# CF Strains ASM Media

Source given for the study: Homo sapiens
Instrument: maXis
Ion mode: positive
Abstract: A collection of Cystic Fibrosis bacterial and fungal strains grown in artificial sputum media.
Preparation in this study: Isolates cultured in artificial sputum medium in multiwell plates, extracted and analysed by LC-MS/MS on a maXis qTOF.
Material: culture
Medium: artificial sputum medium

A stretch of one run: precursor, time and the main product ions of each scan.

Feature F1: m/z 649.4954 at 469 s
M/Z;intensity
321.239;1000
322.242;170
351.246;152
647.340;113
303.073;76
378.252;73
133.080;71
320.225;71
349.103;71
280.847;67
451.203;64
314.312;63
319.134;61
269.145;60
319.235;60
204.056;58
519.205;58
374.277;57
173.175;56
264.271;56
325.238;54
561.317;54

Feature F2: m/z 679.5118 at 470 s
M/Z;intensity
351.250;1000
352.256;200
353.258;102
184.073;100
349.276;65
561.496;64
662.481;59
286.152;54
353.208;54
293.172;53
389.206;52
337.680;52
256.819;51
298.811;50
383.346;50
390.313;48
387.173;47
348.954;46
159.021;43
421.354;43
562.373;43
608.396;43

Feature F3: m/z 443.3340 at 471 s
M/Z;intensity
443.334;1000
283.266;272
213.067;123
364.823;109
214.081;108
284.265;108
383.275;108
202.107;104
211.087;103
354.303;103
371.241;97
340.327;96
348.282;96
124.999;89
132.080;89
368.343;89
233.125;87
134.047;80
214.939;79
441.410;79
142.943;75
161.073;75

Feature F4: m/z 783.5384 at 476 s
M/Z;intensity
381.261;1000
425.265;344
382.263;198
184.073;117
426.268;114
233.111;98
403.244;67
427.261;43

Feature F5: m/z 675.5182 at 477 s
M/Z;intensity
321.240;1000
377.268;402
381.261;276
322.243;202
378.270;142
165.049;95
264.033;83
556.378;75
273.010;73
183.081;70
319.225;70
376.337;68
379.270;64
87.046;61
321.289;61
348.234;61
254.147;58
314.950;58
155.021;57
179.114;55
133.099;54
176.073;53

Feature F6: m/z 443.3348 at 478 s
M/Z;intensity
443.336;1000
130.999;121
229.997;121
261.163;119
284.275;110
377.279;108
181.051;105
352.148;105
97.100;103
182.949;101
233.114;92
371.178;89
144.079;85
89.060;82
184.947;76
266.144;76
189.095;75
340.319;75
424.314;69
168.011;68
275.281;68
334.179;64

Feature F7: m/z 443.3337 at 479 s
M/Z;intensity
443.332;1000
341.315;143
115.041;134
107.096;131
111.084;101
130.070;98
95.081;93
359.225;93
133.098;91
329.655;89
333.151;89
191.002;86
253.178;86
95.046;79
395.391;79
135.962;77
233.106;76
335.204;76
404.734;76
234.111;70
284.278;69
407.366;69

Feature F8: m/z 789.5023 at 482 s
M/Z;intensity
184.075;1000
435.223;499
377.269;450
378.271;236
437.201;184
436.230;177
185.074;149
438.225;124
437.217;110
82.946;109
787.571;109
87.046;101
615.491;101
434.264;99
135.122;95
64.001;93
229.054;93
337.260;91
683.405;90
381.266;88
647.706;87
316.214;85

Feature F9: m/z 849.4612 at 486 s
M/Z;intensity
377.265;1000
378.273;232
142.949;183
85.107;150
95.091;133
227.129;130
111.909;119
204.960;118
234.087;118
124.079;114
306.168;111
221.976;106
404.194;106
807.971;102
127.151;99
184.082;97
435.192;97
117.889;96
399.325;92
635.385;92
495.710;90
199.125;89

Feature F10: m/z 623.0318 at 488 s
M/Z;intensity
623.028;1000
540.006;875
377.263;430
475.995;355
264.265;329
558.018;288
541.000;276
393.975;241
581.117;209
455.990;203
493.994;203
457.988;195
117.096;192
251.236;189
416.061;189
86.038;186
477.985;186
289.933;180
351.961;180
449.262;180
233.221;177
349.985;172

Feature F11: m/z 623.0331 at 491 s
M/Z;intensity
540.007;1000
558.016;878
623.037;869
621.374;652
477.992;547
415.967;466
393.967;439
475.988;362
185.079;344
132.048;321
189.087;308
291.025;308
334.216;308
336.950;290
414.966;290
594.628;285
283.287;281
167.937;276
604.641;276
290.923;271
373.966;271
224.945;262

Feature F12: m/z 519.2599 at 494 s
M/Z;intensity
519.261;1000
123.117;151
160.118;138
209.078;125
258.145;123
475.721;123
314.992;119
138.068;115
351.300;115
469.149;113
477.226;111
364.173;105
235.088;103
363.185;103
401.257;100
367.923;98
268.167;96
233.157;94
277.064;94
318.058;94
288.199;92
251.037;90

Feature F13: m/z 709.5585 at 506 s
M/Z;intensity
379.283;1000
353.267;946
380.287;245
354.271;224
378.334;92
381.288;58
355.271;49

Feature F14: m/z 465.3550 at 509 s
M/Z;intensity
465.355;1000
368.354;311
311.293;281
394.379;154
102.091;144
338.341;84
403.315;78
143.126;76
353.230;73
173.141;69
410.847;69
252.132;58
348.330;58
225.117;57
346.226;56
354.235;53
369.355;53
281.056;51
407.237;49
462.324;49
232.102;47
417.417;45

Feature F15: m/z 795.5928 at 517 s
M/Z;intensity
409.292;1000
410.294;430
495.400;112
283.263;88
80.948;72
239.162;67
437.247;62
437.195;55
438.259;54
184.073;54
438.214;51
439.227;51
211.135;48
379.285;47
614.499;43
617.449;43

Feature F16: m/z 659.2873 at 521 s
M/Z;intensity
659.287;1000
551.313;136
379.288;125
210.146;120
489.099;114
476.220;111
640.319;109
317.169;105
396.233;105
175.098;103
314.209;103
333.144;102
353.219;102
484.231;100
189.106;98
263.084;96
204.110;94
303.225;92
244.007;90
639.308;90
382.144;89
638.308;89

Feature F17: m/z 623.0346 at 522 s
M/Z;intensity
540.009;1000
623.029;444
477.987;419
558.009;394
264.269;323
621.345;286
266.179;224
125.990;221
541.005;211
184.066;205
331.220;205
84.080;202
117.090;199
80.883;196
389.155;186
455.993;186
248.916;183
415.952;183
510.981;183
424.198;180
569.219;180
282.292;174

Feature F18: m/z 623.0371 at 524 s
M/Z;intensity
540.009;1000
623.037;498
264.269;325
413.982;315
541.012;315
496.011;311
145.063;290
372.951;279
331.951;269
475.988;244
455.975;240
84.045;237
621.308;237
283.089;226
565.248;223
415.985;219
621.494;212
604.322;209
147.120;201
206.157;201
229.933;201
253.143;201

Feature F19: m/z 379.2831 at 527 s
M/Z;intensity
159.069;1000
111.040;901
184.078;876
115.092;827
202.166;778
205.108;741
175.056;729
186.097;729
118.088;716
264.259;667
336.355;642
173.089;605
242.281;605
256.171;543
284.204;494
172.073;481
125.126;469
361.304;420
245.276;407
308.297;407
239.172;395
264.191;395

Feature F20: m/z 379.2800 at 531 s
M/Z;intensity
172.075;1000
159.061;725
214.121;561
186.089;550
173.081;439
205.085;434
201.785;386
130.093;360
228.141;360
159.077;349
176.070;328
172.102;296
160.076;291
144.079;281
137.093;275
296.196;275
284.208;259
309.135;243
121.121;233
184.069;228
162.059;222
377.201;217

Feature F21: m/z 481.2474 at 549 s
M/Z;intensity
481.249;1000
275.077;155
97.100;153
425.180;129
219.051;112
129.084;110
348.349;103
265.068;101
314.319;101
196.099;100
211.870;100
234.976;100
464.044;100
426.182;94
323.309;93
230.117;91
322.280;91
161.134;89
310.135;89
365.066;89
381.332;89
450.413;89

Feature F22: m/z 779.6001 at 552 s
M/Z;intensity
421.294;1000
422.294;261
381.296;109
184.074;72
197.962;54
382.299;50

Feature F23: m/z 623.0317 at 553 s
M/Z;intensity
264.272;1000
540.006;969
623.031;807
558.018;529
393.973;468
341.310;339
332.944;312
248.998;275
267.128;271
289.950;271
283.304;231
365.074;224
137.093;220
314.273;220
353.969;220
477.997;220
219.039;217
265.272;213
609.028;213
621.453;213
611.463;210
413.959;207

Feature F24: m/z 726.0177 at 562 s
M/Z;intensity
685.432;1000
215.143;749
686.434;615
186.121;390
117.091;382
663.453;293
186.073;249
184.072;243
233.177;241
200.114;215
687.446;202
115.075;188
723.486;188
207.151;186
157.122;183
200.857;175
723.560;170
244.171;167
688.460;167
486.310;165
175.134;162
234.180;162

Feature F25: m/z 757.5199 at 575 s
M/Z;intensity
184.073;1000
186.123;150
291.216;91
215.146;85
117.092;68
242.284;64
755.589;62
755.040;60
311.263;58
742.537;56
281.110;53
302.212;53
623.699;53
154.830;53
233.176;52
315.786;52
175.135;49
117.969;48
157.109;46
264.178;44
691.499;44
63.925;43

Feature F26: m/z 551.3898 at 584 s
M/Z;intensity
264.267;1000
551.393;419
265.272;217
219.142;152
241.187;149
548.318;128
121.107;124
363.229;122
286.232;120
549.860;114
266.286;112
250.250;110
118.086;109
139.154;107
208.122;107
260.168;107
264.185;107
279.293;107
283.274;107
436.391;107
123.120;105
191.175;105

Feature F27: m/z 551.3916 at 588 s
M/Z;intensity
264.269;1000
551.392;515
265.271;434
381.266;360
364.252;237
262.252;223
278.283;209
135.122;176
59.067;165
153.121;162
154.087;155
135.076;153
227.129;146
266.290;146
363.255;146
145.099;144
171.130;144
253.270;139
391.342;139
258.235;135
395.458;135
382.259;132

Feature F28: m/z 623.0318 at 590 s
M/Z;intensity
264.269;1000
540.010;540
252.268;303
282.280;247
623.031;239
340.354;194
621.416;193
477.992;183
260.158;180
127.151;168
283.284;155
620.370;147
413.982;146
393.975;140
413.976;135
104.107;126
475.991;126
478.990;123
559.023;121
619.467;120
602.018;116
269.940;113

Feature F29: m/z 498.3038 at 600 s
M/Z;intensity
452.299;1000
453.300;480
498.304;477
387.207;154
454.291;144
454.300;135
495.571;125
87.040;115
157.055;114
438.928;114
175.158;112
338.821;112
366.408;112
104.105;104
133.105;104
159.114;104
325.830;104
176.054;97
153.160;94
166.079;94
455.302;94
443.245;92

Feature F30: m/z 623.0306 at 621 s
M/Z;intensity
264.267;1000
623.032;819
252.271;414
540.000;375
265.271;211
511.267;209
455.987;193
415.974;187
581.372;187
282.282;182
413.975;182
283.282;170
167.175;168
568.327;158
455.191;156
107.087;154
621.410;152
264.328;146
477.991;146
186.972;134
333.398;134
104.127;132

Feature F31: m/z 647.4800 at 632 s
M/Z;intensity
264.266;1000
647.485;339
265.275;122
250.247;119
587.541;116
282.279;111
260.159;100
645.464;90
449.421;84
209.115;82
237.229;82
286.214;81
335.218;78
368.987;78
95.085;77
155.112;77
224.765;77
609.291;77
141.099;76
283.278;76
263.251;72
645.514;72

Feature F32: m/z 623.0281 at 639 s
M/Z;intensity
264.267;1000
623.027;297
282.274;188
606.646;184
455.979;165
265.333;159
268.285;155
393.970;155
252.269;150
586.598;144
415.162;138
95.083;132
455.184;123
189.150;121
117.092;119
266.095;119
307.948;119
351.961;119
477.993;119
619.413;119
621.452;119
210.158;117

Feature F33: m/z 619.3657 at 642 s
M/Z;intensity
619.365;1000
540.001;796
264.271;642
109.101;423
333.954;403
477.998;398
617.594;363
209.107;353
263.255;343
455.187;333
276.252;328
559.425;318
616.514;308
125.988;303
351.968;303
574.429;293
354.116;289
456.365;289
478.998;289
575.401;289
265.270;284
368.767;284

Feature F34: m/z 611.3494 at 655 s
M/Z;intensity
313.182;1000
553.387;434
609.331;322
263.198;202
554.392;188
314.194;183
555.385;166
589.328;114
359.211;110
282.275;106
552.975;105
227.234;97
265.269;95
391.209;95
311.296;94
309.323;89
327.325;89
609.494;89
358.187;86
542.420;83
578.501;83
222.181;81

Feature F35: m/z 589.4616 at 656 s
M/Z;intensity
587.550;1000
310.316;208
216.923;195
213.218;170
322.199;157
205.253;145
221.145;143
586.464;136
468.311;132
258.063;125
454.303;125
211.099;121
459.342;121
487.311;116
121.101;112
534.380;112
422.359;107
191.176;105
459.291;105
545.382;103
524.013;101
307.230;98

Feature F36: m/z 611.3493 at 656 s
M/Z;intensity
313.183;1000
553.389;644
609.342;584
554.395;224
314.185;219
555.399;178
278.248;147
80.951;144
250.245;131
174.071;129
263.233;129
261.227;126
264.205;126
265.269;124
470.383;122
159.119;120
255.194;117
216.025;115
555.486;115
280.710;113
315.181;113
596.413;113

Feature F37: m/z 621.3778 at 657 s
M/Z;intensity
264.273;1000
619.369;584
540.008;503
313.180;485
555.380;482
314.181;460
621.374;343
477.993;336
265.265;310
340.363;310
553.389;299
495.021;285
313.006;277
429.336;270
200.027;245
263.252;241
618.596;241
284.266;230
130.159;226
191.178;226
290.012;226
324.311;223

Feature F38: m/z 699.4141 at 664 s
M/Z;intensity
699.417;1000
184.073;379
144.076;148
641.518;132
186.124;120
87.045;115
590.427;111
125.972;99
293.140;98
652.276;94
631.487;93
645.349;93
696.657;91
551.007;89
97.063;85
255.241;85
410.940;83
477.005;83
137.112;81
545.399;80
277.253;78
475.413;76

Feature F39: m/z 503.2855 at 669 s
M/Z;intensity
503.283;1000
457.279;443
399.235;366
133.087;199
501.379;188
369.103;185
200.058;176
385.177;167
312.338;158
377.182;158
437.264;158
148.932;146
183.070;143
299.145;143
439.245;140
283.264;137
458.252;134
364.281;131
449.672;131
215.030;125
443.145;125
460.442;125

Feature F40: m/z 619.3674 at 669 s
M/Z;intensity
619.366;1000
617.483;361
540.010;314
264.267;303
99.045;288
476.003;263
135.118;245
197.114;237
559.510;237
317.322;234
265.136;230
613.806;230
310.311;223
326.286;215
413.969;212
366.268;208
515.304;208
190.981;204
282.274;201
181.080;197
283.271;197
369.287;197

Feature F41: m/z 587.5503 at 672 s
M/Z;intensity
587.550;1000
387.264;113
529.018;103
464.988;98
313.273;95
585.517;95
264.269;93
331.185;81
545.419;80
259.211;78
585.094;78
115.964;75
205.165;75
343.226;75
546.376;75
213.236;73
328.891;73
419.286;73
585.310;71
361.740;70
466.386;70
386.990;68

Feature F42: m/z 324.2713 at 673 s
M/Z;intensity
324.271;1000
149.031;161
191.030;157
185.131;141
112.025;139
186.098;139
99.015;137
159.072;133
100.021;129
79.054;118
172.081;118
167.975;106
146.025;98
285.184;98
95.089;94
291.907;92
267.131;90
282.318;90
322.174;88
95.072;84
172.055;82
113.026;74

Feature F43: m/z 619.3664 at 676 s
M/Z;intensity
619.366;1000
351.969;432
264.265;421
455.986;299
247.942;277
475.993;277
337.287;273
331.004;266
391.982;255
393.969;240
336.210;229
540.005;218
282.148;214
477.988;214
613.083;210
361.879;199
87.994;196
180.060;196
348.364;196
559.522;196
270.984;192
414.005;192

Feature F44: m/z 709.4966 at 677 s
M/Z;intensity
641.515;1000
642.512;629
260.159;263
261.167;219
164.007;193
706.536;147
115.075;130
337.277;130
350.188;128
495.276;128
675.664;122
676.532;114
705.489;114
615.599;112
640.393;112
648.453;112
233.173;110
361.270;110
576.045;108
608.406;106
707.411;106
177.124;104

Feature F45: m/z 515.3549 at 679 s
M/Z;intensity
515.354;1000
469.314;197
336.804;154
426.798;138
427.267;138
140.103;135
249.158;128
341.192;126
341.798;126
447.280;126
489.816;126
181.136;121
256.277;119
337.806;119
129.093;112
210.149;112
363.784;112
121.064;109
257.267;109
381.798;109
453.808;109
284.268;107

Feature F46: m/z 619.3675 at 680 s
M/Z;intensity
619.363;1000
264.269;963
540.004;461
573.361;384
558.015;370
333.126;329
195.057;283
118.973;279
415.981;279
265.269;274
399.362;265
617.460;265
252.266;256
269.282;256
475.985;256
498.277;256
472.290;247
155.192;242
287.950;242
616.485;233
222.981;224
258.168;224

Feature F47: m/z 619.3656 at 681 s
M/Z;intensity
619.362;1000
540.014;627
574.371;571
264.265;516
117.092;428
540.992;391
135.971;373
340.359;373
616.482;373
617.404;366
309.943;354
617.467;354
136.110;335
351.976;329
371.973;323
392.062;323
413.964;323
393.982;317
531.475;304
558.022;304
213.084;292
249.893;286

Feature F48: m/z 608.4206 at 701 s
M/Z;intensity
608.422;1000
282.277;75
249.143;68
280.261;66
121.106;62
242.288;60
280.238;60
278.945;56
605.248;56
569.438;55
605.411;55
202.996;53
285.047;52
481.079;52
326.333;51
247.814;49
298.289;49
538.709;49
164.922;48
605.556;48
215.153;47
218.925;47

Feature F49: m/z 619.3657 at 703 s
M/Z;intensity
619.364;1000
540.008;404
264.267;377
455.988;313
573.347;230
308.346;226
351.960;223
233.182;215
477.994;211
532.373;211
151.864;208
287.943;208
559.383;204
280.257;200
551.797;200
476.000;185
548.478;185
601.004;185
417.174;177
604.595;177
131.072;174
387.146;174

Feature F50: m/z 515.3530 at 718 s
M/Z;intensity
515.349;1000
256.259;179
257.265;170
296.815;163
470.422;156
284.282;152
499.130;152
354.811;145
263.207;143
273.198;143
429.011;143
426.803;131
163.017;129
283.263;122
123.116;120
159.004;113
401.180;113
174.951;110
215.795;110
408.796;106
429.271;106
242.288;103

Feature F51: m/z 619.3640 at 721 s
M/Z;intensity
619.365;1000
264.270;874
616.535;424
539.997;294
431.244;269
252.268;256
251.904;240
559.024;235
616.591;235
558.005;227
336.289;219
393.968;219
475.998;219
434.971;214
473.417;214
87.055;210
246.938;206
307.260;202
520.359;202
617.582;202
528.371;193
535.330;193

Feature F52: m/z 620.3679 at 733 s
M/Z;intensity
620.376;1000
220.955;589
618.596;575
573.362;560
82.067;545
216.934;530
336.990;500
242.284;478
264.848;448
371.961;425
559.284;425
265.288;410
197.116;396
374.173;388
478.005;388
560.521;388
475.982;358
264.267;351
579.518;351
175.959;328
579.456;328
617.534;328

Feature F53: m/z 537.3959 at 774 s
M/Z;intensity
264.268;1000
537.397;481
265.272;303
282.283;290
283.279;249
252.266;180
310.318;122
256.263;121
121.106;119
95.081;108
402.227;108
520.561;108
221.225;103
254.248;101
520.507;97
369.210;94
428.801;94
83.070;92
253.276;92
471.785;90
265.311;88
213.009;85

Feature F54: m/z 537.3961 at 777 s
M/Z;intensity
264.271;1000
265.270;714
537.396;612
282.277;342
252.265;331
249.739;172
299.318;168
282.335;152
283.190;146
135.113;137
177.129;137
285.174;124
366.032;124
369.209;122
299.298;113
237.235;109
133.092;107
253.273;107
266.280;105
309.275;102
109.103;100
274.810;100

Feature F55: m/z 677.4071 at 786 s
M/Z;intensity
607.387;1000
551.324;884
495.264;528
663.448;512
677.403;337
552.330;241
439.200;163
608.392;132
495.336;130
664.445;116
487.336;93
552.397;89
140.145;80
344.028;76
168.142;71
440.203;70
631.406;68
496.267;67
220.925;65
431.437;65
349.911;64
431.384;64

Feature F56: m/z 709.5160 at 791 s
M/Z;intensity
551.330;1000
607.392;971
663.452;467
664.454;423
552.333;415
495.266;380
184.076;317
608.396;315
496.264;230
609.394;224
164.013;219
226.951;199
644.558;173
218.918;152
549.492;142
553.332;140
161.018;136
302.862;130
200.952;128
497.279;126
439.185;124
379.909;120

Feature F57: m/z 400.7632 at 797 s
M/Z;intensity
184.075;1000
184.028;345
185.073;172
182.044;168
212.107;150
252.112;142
238.247;136
125.001;132
250.103;132
155.033;130
194.047;128
266.045;128
197.066;126
183.043;124
184.139;124
204.056;124
279.130;124
296.054;124
256.025;122
317.013;122
375.180;122
144.074;120

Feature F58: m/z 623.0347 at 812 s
M/Z;intensity
623.033;1000
540.006;662
558.015;315
477.987;287
415.975;250
455.993;236
395.971;231
475.990;206
373.962;203
353.959;201
541.001;165
329.949;143
246.976;135
616.502;128
233.209;126
352.942;126
540.117;126
126.008;124
267.939;124
414.349;124
247.916;120
405.286;120
